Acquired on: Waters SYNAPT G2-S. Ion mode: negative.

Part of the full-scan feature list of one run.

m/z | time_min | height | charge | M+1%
629.330 | 9.00 | 9.2e2 | - | -
813.542 | 9.00 | 6.9e2 | - | -
801.401 | 9.00 | 6.6e2 | 1 | 81
1027.475 | 9.00 | 5.6e2 | - | -
856.660 | 9.00 | 5.1e2 | - | -
987.485 | 9.00 | 4.5e2 | - | -
379.156 | 9.02 | 1.2e3 | - | -
828.575 | 9.02 | 9.7e2 | - | -
794.512 | 9.02 | 8.2e2 | - | -
929.601 | 9.02 | 6.1e2 | - | -
282.252 | 9.02 | 6.0e2 | - | -
463.288 | 9.03 | 1.2e3 | - | -
778.559 | 9.03 | 1.1e3 | - | -
865.430 | 9.03 | 1.0e3 | - | -
527.296 | 9.03 | 9.3e2 | - | -
690.506 | 9.03 | 8.8e2 | - | -
152.996 | 9.03 | 7.3e2 | - | -
411.351 | 9.03 | 6.3e2 | - | -
798.653 | 9.03 | 6.2e2 | - | -
767.359 | 9.03 | 5.2e2 | - | -
729.562 | 9.03 | 5.0e2 | - | -
724.499 | 9.03 | 4.6e2 | - | -
289.618 | 9.05 | 1.2e3 | 2 | 44
778.571 | 9.05 | 8.7e2 | - | -
569.310 | 9.05 | 6.6e2 | - | -
305.626 | 9.05 | 6.0e2 | - | -
678.524 | 9.05 | 5.8e2 | - | -
729.382 | 9.05 | 4.1e2 | - | -
168.990 | 9.05 | 3.8e2 | - | -
904.528 | 9.07 | 1.1e3 | - | -
616.222 | 9.07 | 9.7e2 | - | -
523.310 | 9.07 | 8.9e2 | - | -
677.494 | 9.07 | 8.7e2 | - | -
680.618 | 9.07 | 8.6e2 | - | -
787.382 | 9.07 | 8.2e2 | - | -
533.290 | 9.07 | 7.6e2 | - | -
506.288 | 9.07 | 6.8e2 | - | -
694.469 | 9.07 | 6.2e2 | - | -
652.454 | 9.07 | 5.8e2 | - | -
839.417 | 9.07 | 5.4e2 | - | -
634.443 | 9.07 | 5.2e2 | - | -
932.517 | 9.07 | 4.9e2 | - | -
619.246 | 9.08 | 1.5e3 | - | -
687.232 | 9.08 | 9.2e2 | - | -
881.428 | 9.08 | 8.8e2 | 1 | 55
739.327 | 9.08 | 7.5e2 | - | -
776.548 | 9.08 | 6.1e2 | - | -
808.537 | 9.08 | 5.7e2 | - | -
885.454 | 9.08 | 5.3e2 | 1 | 82
824.391 | 9.08 | 4.8e2 | - | -
797.650 | 9.10 | 1.2e3 | - | -
455.186 | 9.10 | 8.9e2 | - | -
453.225 | 9.10 | 8.4e2 | - | -
864.558 | 9.10 | 8.4e2 | - | -
807.589 | 9.10 | 7.6e2 | - | -
780.515 | 9.10 | 5.9e2 | - | -
764.574 | 9.10 | 5.2e2 | - | -
821.370 | 9.12 | 1.2e3 | - | -
871.541 | 9.12 | 1.0e3 | - | -
860.690 | 9.12 | 9.8e2 | - | -
746.560 | 9.12 | 9.5e2 | - | -
655.344 | 9.12 | 9.4e2 | - | -
311.222 | 9.12 | 8.7e2 | - | -
773.586 | 9.12 | 8.6e2 | - | -
313.164 | 9.12 | 7.6e2 | - | -
699.334 | 9.12 | 5.3e2 | - | -
735.333 | 9.12 | 5.0e2 | - | -
491.277 | 9.14 | 1.4e3 | - | -
730.575 | 9.14 | 1.2e3 | - | -
479.274 | 9.14 | 9.9e2 | - | -
788.623 | 9.14 | 7.8e2 | - | -
791.597 | 9.14 | 6.8e2 | - | -
248.080 | 9.14 | 6.5e2 | - | -
709.489 | 9.14 | 6.1e2 | - | -
874.548 | 9.14 | 4.6e2 | - | -
256.846 | 9.15 | 1.5e3 | - | -
579.220 | 9.15 | 8.6e2 | - | -
530.320 | 9.15 | 7.4e2 | - | -
757.375 | 9.15 | 6.8e2 | - | -
791.395 | 9.15 | 4.8e2 | - | -
832.506 | 9.18 | 1.4e3 | - | -
956.550 | 9.18 | 6.6e2 | - | -
795.396 | 9.18 | 6.4e2 | - | -
772.582 | 9.20 | 1.5e3 | - | -
673.320 | 9.20 | 1.3e3 | - | -
834.611 | 9.20 | 1.0e3 | - | -
823.387 | 9.20 | 9.2e2 | - | -
811.417 | 9.20 | 7.9e2 | - | -
1089.507 | 9.20 | 7.9e2 | - | -
926.501 | 9.20 | 7.0e2 | - | -
867.446 | 9.20 | 6.7e2 | - | -
551.298 | 9.20 | 6.2e2 | - | -
729.564 | 9.20 | 5.4e2 | - | -
618.472 | 9.20 | 5.0e2 | - | -
790.594 | 9.22 | 1.3e3 | - | -
1021.521 | 9.22 | 9.7e2 | - | -
730.463 | 9.22 | 6.3e2 | - | -
658.560 | 9.22 | 5.8e2 | - | -
649.204 | 9.22 | 5.7e2 | - | -
737.384 | 9.22 | 5.5e2 | - | -
902.539 | 9.22 | 5.4e2 | - | -
768.551 | 9.22 | 4.8e2 | - | -
577.275 | 9.23 | 1.5e3 | - | -
912.558 | 9.23 | 1.1e3 | - | -
433.096 | 9.23 | 1.0e3 | - | -
865.435 | 9.23 | 8.7e2 | - | -
797.279 | 9.23 | 8.4e2 | - | -
565.276 | 9.23 | 7.9e2 | - | -
501.280 | 9.23 | 6.1e2 | - | -
863.418 | 9.23 | 5.6e2 | - | -
773.520 | 9.23 | 4.3e2 | - | -
607.286 | 9.25 | 1.3e3 | - | -
951.531 | 9.25 | 1.0e3 | - | -
395.219 | 9.25 | 8.7e2 | - | -
766.345 | 9.25 | 7.7e2 | - | -
507.329 | 9.25 | 7.3e2 | - | -
783.392 | 9.25 | 6.4e2 | - | -
837.273 | 9.25 | 5.3e2 | - | -
535.264 | 9.27 | 1.5e3 | - | -
535.304 | 9.27 | 8.5e2 | - | -
740.368 | 9.27 | 8.1e2 | - | -
821.366 | 9.27 | 8.1e2 | - | -
663.507 | 9.27 | 8.1e2 | - | -
900.574 | 9.27 | 6.9e2 | - | -
791.359 | 9.27 | 6.5e2 | - | -
757.409 | 9.27 | 6.1e2 | - | -
700.491 | 9.27 | 6.0e2 | - | -
495.350 | 9.27 | 5.6e2 | - | -
662.340 | 9.27 | 5.5e2 | - | -
856.604 | 9.28 | 9.2e2 | - | -
621.426 | 9.28 | 9.2e2 | - | -
674.340 | 9.28 | 8.2e2 | - | -
760.513 | 9.28 | 7.8e2 | - | -
607.194 | 9.28 | 6.7e2 | - | -
251.131 | 9.28 | 5.4e2 | - | -
743.538 | 9.28 | 5.0e2 | - | -
780.585 | 9.28 | 5.0e2 | - | -
656.338 | 9.30 | 1.3e3 | - | -
781.411 | 9.30 | 1.2e3 | 1 | 58
714.254 | 9.30 | 1.1e3 | 1 | 54
323.640 | 9.30 | 6.4e2 | - | -
703.492 | 9.32 | 6.8e2 | - | -
843.536 | 9.32 | 6.5e2 | - | -
411.241 | 9.34 | 1.4e3 | - | -
567.201 | 9.34 | 1.1e3 | - | -
742.385 | 9.34 | 7.1e2 | - | -
541.304 | 9.36 | 1.1e3 | - | -
936.455 | 9.36 | 7.5e2 | - | -
700.363 | 9.36 | 7.4e2 | - | -
637.274 | 9.36 | 7.2e2 | - | -
873.550 | 9.36 | 6.6e2 | - | -
436.316 | 9.36 | 5.4e2 | - | -
890.577 | 9.36 | 5.2e2 | - | -
709.355 | 9.38 | 1.4e3 | 1 | 48
794.512 | 9.38 | 1.1e3 | - | -
446.330 | 9.38 | 1.0e3 | - | -
601.321 | 9.38 | 8.9e2 | - | -
433.235 | 9.38 | 8.2e2 | - | -
765.345 | 9.38 | 8.0e2 | - | -
438.265 | 9.38 | 6.6e2 | - | -
626.401 | 9.38 | 6.3e2 | - | -
705.471 | 9.38 | 5.7e2 | - | -
379.213 | 9.38 | 4.7e2 | - | -
293.211 | 9.40 | 1.4e3 | - | -
779.397 | 9.40 | 1.4e3 | - | -
523.310 | 9.40 | 1.4e3 | - | -
662.330 | 9.40 | 8.7e2 | - | -
393.171 | 9.40 | 8.5e2 | - | -
525.318 | 9.40 | 7.5e2 | - | -
419.256 | 9.40 | 7.4e2 | - | -
495.235 | 9.40 | 6.6e2 | - | -
932.503 | 9.40 | 4.1e2 | - | -
741.379 | 9.42 | 1.5e3 | - | -
729.381 | 9.42 | 8.7e2 | - | -
878.527 | 9.42 | 7.6e2 | - | -
848.428 | 9.42 | 7.4e2 | - | -
961.475 | 9.42 | 7.0e2 | - | -
819.516 | 9.42 | 6.9e2 | - | -
821.516 | 9.42 | 6.1e2 | - | -
266.151 | 9.42 | 4.8e2 | - | -
743.395 | 9.43 | 1.4e3 | - | -
726.387 | 9.43 | 1.3e3 | - | -
349.203 | 9.43 | 1.1e3 | - | -
657.337 | 9.43 | 7.5e2 | - | -
496.273 | 9.43 | 7.5e2 | - | -
812.425 | 9.43 | 6.7e2 | - | -
684.338 | 9.43 | 6.2e2 | - | -
834.625 | 9.43 | 5.9e2 | - | -
513.284 | 9.43 | 5.5e2 | - | -
818.589 | 9.43 | 4.8e2 | - | -
694.475 | 9.45 | 8.1e2 | - | -
565.313 | 9.45 | 7.5e2 | - | -
805.376 | 9.45 | 7.5e2 | - | -
561.280 | 9.45 | 7.3e2 | - | -
893.537 | 9.45 | 6.3e2 | - | -
792.390 | 9.45 | 4.7e2 | - | -
622.207 | 9.47 | 1.1e3 | - | -
199.851 | 9.47 | 8.8e2 | - | -
775.512 | 9.47 | 8.2e2 | - | -
362.205 | 9.47 | 5.6e2 | - | -
811.422 | 9.48 | 1.2e3 | - | -
901.549 | 9.48 | 1.2e3 | 1 | 87
677.493 | 9.48 | 1.1e3 | - | -
767.388 | 9.48 | 8.8e2 | - | -
654.240 | 9.48 | 6.3e2 | - | -
736.489 | 9.48 | 6.1e2 | - | -
808.518 | 9.50 | 1.4e3 | - | -
812.550 | 9.50 | 1.1e3 | - | -
466.297 | 9.50 | 1.0e3 | - | -
736.369 | 9.50 | 6.2e2 | - | -
788.524 | 9.50 | 6.1e2 | - | -
475.364 | 9.50 | 5.8e2 | - | -
141.924 | 9.50 | 4.7e2 | - | -
711.371 | 9.52 | 1.1e3 | - | -
872.541 | 9.52 | 1.1e3 | - | -
309.206 | 9.52 | 1.0e3 | - | -
537.282 | 9.52 | 9.5e2 | - | -
663.505 | 9.52 | 7.3e2 | - | -
419.256 | 9.52 | 6.4e2 | - | -
821.445 | 9.52 | 6.2e2 | - | -
901.501 | 9.55 | 1.3e3 | - | -
726.390 | 9.55 | 1.2e3 | - | -
722.500 | 9.55 | 1.0e3 | - | -
751.403 | 9.55 | 9.1e2 | - | -
757.412 | 9.55 | 8.4e2 | - | -
731.487 | 9.55 | 6.8e2 | - | -
768.391 | 9.55 | 6.0e2 | - | -
567.292 | 9.55 | 5.9e2 | - | -
970.556 | 9.55 | 5.3e2 | - | -
118.927 | 9.56 | 1.1e3 | - | -
735.503 | 9.56 | 1.0e3 | - | -
850.440 | 9.56 | 8.9e2 | - | -
851.452 | 9.56 | 7.8e2 | - | -
984.533 | 9.56 | 6.3e2 | - | -
640.344 | 9.56 | 5.1e2 | - | -
897.463 | 9.56 | 4.9e2 | - | -
772.514 | 9.56 | 4.9e2 | - | -
876.502 | 9.58 | 1.5e3 | - | -
819.503 | 9.58 | 7.6e2 | - | -
551.295 | 9.58 | 7.4e2 | - | -
368.361 | 9.58 | 7.2e2 | - | -
1001.464 | 9.58 | 6.5e2 | - | -
835.424 | 9.58 | 6.4e2 | - | -
792.395 | 9.58 | 6.3e2 | - | -
693.468 | 9.60 | 1.3e3 | - | -
969.538 | 9.60 | 1.2e3 | - | -
709.490 | 9.60 | 1.1e3 | - | -
824.532 | 9.60 | 9.5e2 | - | -
678.524 | 9.60 | 7.2e2 | - | -
770.379 | 9.60 | 6.3e2 | - | -
988.482 | 9.60 | 5.6e2 | - | -
479.276 | 9.60 | 5.0e2 | - | -
1026.466 | 9.62 | 1.5e3 | 1 | 64
741.340 | 9.62 | 7.4e2 | - | -
934.444 | 9.62 | 7.2e2 | - | -
905.536 | 9.62 | 7.1e2 | - | -
680.339 | 9.62 | 6.9e2 | - | -
732.524 | 9.62 | 5.6e2 | - | -
653.238 | 9.63 | 1.2e3 | - | -
521.288 | 9.63 | 6.7e2 | - | -
980.501 | 9.63 | 6.6e2 | - | -
527.299 | 9.63 | 5.9e2 | - | -
750.386 | 9.65 | 1.3e3 | - | -
794.520 | 9.65 | 1.3e3 | - | -
564.329 | 9.65 | 1.0e3 | - | -
634.442 | 9.65 | 5.8e2 | - | -
861.437 | 9.67 | 1.3e3 | 1 | 72
691.537 | 9.67 | 1.2e3 | - | -
863.451 | 9.67 | 8.6e2 | - | -
597.392 | 9.68 | 1.5e3 | - | -
983.518 | 9.68 | 1.2e3 | - | -
751.399 | 9.68 | 1.1e3 | - | -
731.529 | 9.68 | 9.5e2 | - | -
579.329 | 9.68 | 9.4e2 | - | -
890.567 | 9.68 | 8.5e2 | - | -
999.522 | 9.68 | 7.3e2 | - | -
217.854 | 9.68 | 7.2e2 | - | -
878.503 | 9.68 | 5.5e2 | - | -
891.522 | 9.70 | 8.5e2 | - | -
849.511 | 9.70 | 6.7e2 | - | -
718.396 | 9.70 | 6.5e2 | - | -
677.521 | 9.73 | 1.4e3 | - | -
737.387 | 9.73 | 9.5e2 | - | -
702.356 | 9.73 | 7.9e2 | - | -
694.354 | 9.73 | 6.2e2 | - | -
883.445 | 9.73 | 5.7e2 | - | -
892.490 | 9.73 | 5.5e2 | - | -
780.520 | 9.75 | 1.6e3 | - | -
673.339 | 9.75 | 1.4e3 | - | -
723.492 | 9.75 | 1.2e3 | - | -
765.417 | 9.75 | 8.0e2 | - | -
879.512 | 9.75 | 7.4e2 | - | -
741.404 | 9.75 | 6.7e2 | - | -
926.514 | 9.75 | 6.6e2 | - | -
599.390 | 9.75 | 6.5e2 | - | -
833.441 | 9.75 | 6.1e2 | - | -
718.358 | 9.75 | 6.1e2 | - | -
998.514 | 9.75 | 5.9e2 | - | -
1015.517 | 9.75 | 5.5e2 | - | -
581.308 | 9.76 | 1.4e3 | - | -
951.520 | 9.76 | 1.3e3 | 1 | 65
966.517 | 9.76 | 1.0e3 | - | -
631.525 | 9.76 | 9.0e2 | - | -
505.335 | 9.76 | 8.2e2 | - | -
495.234 | 9.76 | 8.1e2 | - | -
481.256 | 9.76 | 6.9e2 | - | -
579.291 | 9.78 | 1.1e3 | - | -
753.416 | 9.78 | 9.6e2 | - | -
716.369 | 9.78 | 7.0e2 | - | -
624.315 | 9.78 | 6.0e2 | - | -
904.532 | 9.80 | 1.3e3 | - | -
564.328 | 9.80 | 1.2e3 | - | -
752.510 | 9.80 | 9.5e2 | - | -
818.513 | 9.80 | 8.8e2 | 1 | 72
795.504 | 9.80 | 7.1e2 | - | -
504.308 | 9.80 | 6.2e2 | - | -
761.500 | 9.80 | 6.2e2 | - | -
821.411 | 9.82 | 1.3e3 | - | -
780.509 | 9.82 | 1.3e3 | 1 | 57
997.509 | 9.82 | 1.1e3 | - | -
277.217 | 9.82 | 9.9e2 | - | -
601.312 | 9.82 | 9.8e2 | - | -
795.535 | 9.82 | 9.0e2 | - | -
878.542 | 9.82 | 9.0e2 | - | -
649.462 | 9.83 | 1.5e3 | - | -
283.264 | 9.83 | 1.4e3 | - | -
606.504 | 9.83 | 1.2e3 | - | -
893.534 | 9.83 | 9.5e2 | - | -
780.539 | 9.83 | 9.3e2 | - | -
764.517 | 9.83 | 8.6e2 | - | -
770.503 | 9.83 | 7.0e2 | - | -
649.491 | 9.83 | 5.8e2 | - | -
895.563 | 9.85 | 1.3e3 | - | -
605.509 | 9.85 | 1.2e3 | - | -
628.346 | 9.85 | 1.1e3 | - | -
832.490 | 9.85 | 1.0e3 | - | -
923.509 | 9.85 | 7.7e2 | - | -
788.528 | 9.85 | 7.5e2 | - | -
680.617 | 9.85 | 6.3e2 | - | -
141.924 | 9.85 | 5.6e2 | - | -
933.494 | 9.85 | 5.0e2 | - | -
609.323 | 9.87 | 1.3e3 | - | -
927.518 | 9.87 | 1.2e3 | - | -
979.499 | 9.87 | 1.0e3 | - | -
735.371 | 9.87 | 1.0e3 | - | -
712.490 | 9.87 | 9.6e2 | - | -
754.498 | 9.87 | 6.8e2 | - | -
821.402 | 9.87 | 6.1e2 | - | -
776.408 | 9.87 | 5.8e2 | - | -
753.560 | 9.87 | 5.2e2 | - | -
916.519 | 9.87 | 4.8e2 | - | -
983.527 | 9.88 | 1.4e3 | 1 | 43
704.490 | 9.88 | 6.2e2 | - | -
880.521 | 9.88 | 5.8e2 | - | -
864.527 | 9.91 | 1.3e3 | - | -
927.539 | 9.91 | 1.2e3 | 1 | 57
913.577 | 9.91 | 9.9e2 | - | -
626.328 | 9.91 | 7.3e2 | - | -
952.517 | 9.91 | 7.0e2 | - | -
851.503 | 9.91 | 5.7e2 | - | -
827.552 | 9.91 | 5.7e2 | - | -
966.523 | 9.93 | 1.4e3 | - | -
808.544 | 9.93 | 7.9e2 | - | -
850.555 | 9.93 | 4.7e2 | - | -
763.508 | 9.95 | 1.3e3 | 1 | 73
778.565 | 9.95 | 1.1e3 | - | -
878.521 | 9.95 | 9.7e2 | - | -
895.524 | 9.95 | 8.8e2 | - | -
821.444 | 9.95 | 8.5e2 | - | -
789.417 | 9.95 | 8.2e2 | - | -
803.559 | 9.95 | 7.6e2 | - | -
640.344 | 9.95 | 7.3e2 | - | -
780.515 | 9.96 | 1.6e3 | - | -
843.538 | 9.96 | 1.3e3 | - | -
732.371 | 9.96 | 1.1e3 | - | -
848.542 | 9.96 | 8.5e2 | - | -
743.396 | 9.96 | 7.5e2 | - | -
850.547 | 9.96 | 7.0e2 | - | -
730.462 | 9.96 | 6.8e2 | - | -
579.366 | 9.96 | 6.5e2 | - | -
743.485 | 9.96 | 6.1e2 | - | -
725.500 | 9.96 | 5.6e2 | - | -
435.251 | 9.98 | 1.5e3 | - | -
834.612 | 9.98 | 1.1e3 | - | -
907.479 | 9.98 | 1.0e3 | - | -
372.312 | 9.98 | 7.7e2 | - | -
928.520 | 9.98 | 7.5e2 | - | -
817.558 | 9.98 | 7.3e2 | - | -
689.475 | 9.98 | 7.2e2 | - | -
653.509 | 9.98 | 7.1e2 | - | -
860.689 | 9.98 | 6.8e2 | - | -
732.523 | 9.98 | 6.2e2 | - | -
809.538 | 10.00 | 1.4e3 | - | -
725.391 | 10.00 | 1.3e3 | - | -
483.299 | 10.00 | 1.2e3 | - | -
902.546 | 10.00 | 9.9e2 | - | -
475.365 | 10.00 | 9.0e2 | - | -
505.334 | 10.00 | 7.5e2 | - | -
766.545 | 10.00 | 7.3e2 | - | -
791.597 | 10.00 | 6.7e2 | - | -
